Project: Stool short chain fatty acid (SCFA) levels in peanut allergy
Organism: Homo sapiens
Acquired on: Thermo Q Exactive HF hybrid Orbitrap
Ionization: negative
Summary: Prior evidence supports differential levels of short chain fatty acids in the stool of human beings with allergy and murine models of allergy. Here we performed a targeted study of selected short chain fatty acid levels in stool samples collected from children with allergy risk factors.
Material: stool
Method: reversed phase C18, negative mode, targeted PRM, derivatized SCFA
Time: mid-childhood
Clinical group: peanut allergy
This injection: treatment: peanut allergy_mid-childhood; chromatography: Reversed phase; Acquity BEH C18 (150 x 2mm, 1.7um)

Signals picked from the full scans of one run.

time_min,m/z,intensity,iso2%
9.51,384.0460,3.8e5,-
9.51,336.0141,1.2e5,-
9.51,329.1551,1.2e5,-
9.51,337.0908,9.0e4,-
9.51,338.0119,8.6e4,-
9.51,198.9360,7.6e4,-
9.51,337.0221,6.3e4,-
9.51,409.0364,4.8e4,-
9.51,375.0986,4.3e4,-
9.51,382.0506,3.4e4,-
9.52,479.2539,2.9e6,2
9.52,285.1288,1.9e6,-
9.52,307.1108,8.0e5,-
9.52,353.1163,2.6e5,-
9.52,357.0593,1.3e5,-
9.52,276.0970,9.3e4,-
9.52,274.0938,5.8e4,-
9.52,339.0483,4.6e4,-
9.52,315.1396,4.0e4,-
9.53,238.1171,6.4e5,-
9.53,452.0336,4.0e5,-
9.53,476.2350,1.1e5,-
9.53,321.0475,5.2e4,-
9.53,369.0814,3.3e4,-
9.53,206.9725,1.0e5,-
9.53,319.0495,5.1e4,-
9.53,339.0195,4.8e4,-
9.54,236.1045,3.3e6,-
9.54,272.0811,2.1e5,28
9.54,205.9356,4.6e4,-
9.54,282.1098,4.1e4,-
9.55,299.1001,8.3e4,-
9.55,237.1013,3.5e4,-
9.58,256.0730,1.6e5,-
9.58,226.9974,4.1e4,-
9.59,198.9360,6.4e4,-
9.62,250.9270,4.3e4,-
9.65,194.9239,6.3e4,-
9.66,170.9437,6.3e4,-
9.67,175.9588,7.7e4,-
